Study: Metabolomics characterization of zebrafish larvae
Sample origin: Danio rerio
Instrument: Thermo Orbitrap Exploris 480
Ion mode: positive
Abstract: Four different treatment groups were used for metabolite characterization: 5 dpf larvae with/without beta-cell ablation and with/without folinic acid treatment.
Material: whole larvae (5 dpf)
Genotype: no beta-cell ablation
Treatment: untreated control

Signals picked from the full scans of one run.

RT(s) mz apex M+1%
317 864.554 1.1e5 -
317 137.055 9.3e4 -
318 86.952 7.9e4 -
319 316.223 1.6e5 -
319 78.287 1.3e5 -
319 88.062 9.4e4 -
319 628.884 8.5e4 -
319 82.053 5.1e5 -
319 137.039 2.0e5 -
319 182.048 1.7e5 -
319 812.580 9.3e4 -
319 327.141 8.7e4 -
320 237.075 4.9e5 -
321 628.383 1.3e5 -
321 857.589 6.2e5 -
321 731.542 5.8e5 -
321 236.090 2.4e5 -
321 78.287 1.8e5 -
321 304.300 1.6e5 29
321 650.395 1.3e5 -
321 432.138 1.1e5 -
321 330.337 9.6e4 -
321 780.675 8.5e4 -
322 236.062 2.4e5 -
322 236.098 1.1e5 -
323 236.065 1.8e5 -
323 591.191 8.1e4 -
323 263.142 3.1e5 -
323 769.555 1.4e5 -
323 650.897 9.9e4 -
323 89.842 9.6e4 -
323 865.557 8.7e4 -
324 735.602 9.4e4 -
324 867.624 8.1e4 -
325 334.055 1.7e5 -
325 372.116 1.4e5 -
325 750.504 1.0e5 -
325 815.541 9.8e4 -
325 262.201 1.4e5 -
325 672.409 1.1e5 -
326 260.161 8.9e4 -
327 238.081 7.7e5 -
327 768.551 2.5e5 -
327 374.132 1.4e5 -
327 752.559 1.2e5 -
327 772.528 1.2e5 -
327 198.155 1.0e5 -
327 78.174 8.4e4 -
327 720.525 8.1e4 -
327 242.284 1.5e5 -
327 86.952 1.4e5 -
327 534.188 1.1e5 -
327 717.526 9.3e4 -
327 260.067 8.9e4 -
327 192.082 8.2e4 -
328 672.910 8.3e4 -
329 781.522 4.3e5 -
329 85.076 1.5e5 -
329 218.067 1.3e5 -
329 258.060 1.4e5 -
329 807.475 1.1e5 -
329 260.085 8.0e4 -
330 82.053 6.8e5 -
330 533.185 4.4e5 -
331 300.095 1.1e5 -
331 852.554 8.4e4 -
331 166.068 9.1e4 -
332 193.091 2.5e5 -
333 240.080 4.5e5 -
333 858.596 2.5e5 44
333 288.142 1.6e5 -
333 839.609 1.5e5 -
333 89.843 1.3e5 -
333 247.111 8.2e4 -
333 104.107 8.1e4 -
333 268.104 4.1e5 -
333 86.727 3.3e5 -
333 802.535 2.7e5 56
333 92.510 1.4e5 -
333 797.588 1.3e5 -
333 817.649 1.0e5 -
333 88.062 8.4e4 -
334 276.050 4.3e5 -
334 78.176 3.8e5 -
334 716.523 2.5e5 -
334 814.536 1.8e5 -
334 78.287 1.5e5 -
334 772.528 1.3e5 61
334 277.104 9.8e4 -
334 178.072 9.7e4 -
334 84.062 9.7e4 -
335 252.073 8.2e4 -
335 273.121 1.8e5 -
335 257.113 1.5e5 -
335 195.075 1.1e5 -
335 164.047 8.3e4 -
335 92.622 8.2e4 -
336 796.583 2.5e5 -
336 555.167 1.3e5 -
337 184.073 2.4e5 -
337 188.092 2.0e5 -
337 776.521 1.1e5 80
337 196.083 1.1e5 -
337 716.562 1.1e5 -
337 836.606 9.2e4 -
337 221.080 8.6e4 -
337 296.147 3.1e5 -
337 302.207 2.5e5 25
337 816.591 1.7e5 -
337 283.151 9.3e4 -
337 704.619 8.4e4 -
337 498.165 8.3e4 -
337 193.086 8.2e4 -
338 476.183 4.4e5 20
338 780.629 3.1e5 -
338 838.606 3.0e5 -
338 781.651 1.7e5 -
338 459.148 1.7e5 -
338 78.287 1.4e5 -
338 237.123 1.2e5 -
338 693.527 8.9e4 -
338 712.266 8.3e4 -
338 256.104 8.0e4 -
339 278.106 3.0e5 -
339 82.048 1.3e5 -
339 195.141 1.2e5 -
339 84.174 8.9e4 -
339 632.473 8.1e4 -
339 401.143 3.7e5 29
339 296.088 9.0e4 -
340 497.162 2.8e5 -
340 479.345 1.3e5 -
340 618.458 8.4e4 -
340 747.572 8.2e4 -
341 676.499 9.2e4 -
342 174.059 2.1e5 -
342 351.152 9.3e4 -
342 194.104 8.6e4 -
342 781.522 3.6e5 -
342 165.054 2.7e5 -
344 501.358 1.7e5 -
344 538.377 8.0e4 -
345 89.618 2.9e5 -
345 523.371 1.3e5 -
345 662.484 1.1e5 -
346 92.510 1.6e5 -
346 241.101 9.4e4 -
346 295.166 2.7e5 -
346 327.106 1.2e5 -
347 692.523 1.9e5 -
347 159.113 1.1e5 -
347 501.860 8.7e4 -
348 89.843 1.9e5 -
348 92.510 1.8e5 -
348 86.953 1.5e5 -
348 523.873 9.0e4 -
348 741.524 8.2e4 -
348 80.037 1.8e5 -
348 238.118 9.6e4 -
349 121.076 1.9e5 -
349 82.048 1.3e5 -
349 175.144 8.5e4 -
350 896.631 1.0e5 -
350 92.622 8.7e4 -
351 718.538 5.4e5 46
351 806.491 3.9e5 -
351 874.595 2.1e5 -
351 89.729 2.0e5 -
351 84.062 1.3e5 -
352 706.593 8.0e5 31
352 218.175 1.5e5 -
352 82.400 8.5e4 -
352 210.049 1.1e5 -
353 875.599 1.3e5 -
354 186.039 3.0e5 10
354 84.948 1.0e5 -
354 778.574 4.4e5 -
354 823.603 4.1e5 28
354 104.107 1.0e5 -
355 189.070 1.3e5 -
355 867.626 9.2e4 -
356 89.843 2.3e5 -
356 734.566 2.1e5 -
356 772.585 1.3e5 -
356 771.573 9.2e4 -
356 785.585 2.6e5 -
356 779.577 2.2e5 -
356 750.537 2.1e5 -
356 92.510 1.8e5 -
356 86.953 1.3e5 -
356 201.645 1.1e5 -
356 82.400 1.1e5 -
357 822.599 7.8e5 -
357 793.596 3.2e5 -
357 835.597 3.0e5 -
357 745.558 2.9e5 55
357 171.113 2.8e5 -
357 806.443 1.3e5 -
357 813.684 1.0e5 -
358 127.087 1.7e5 -
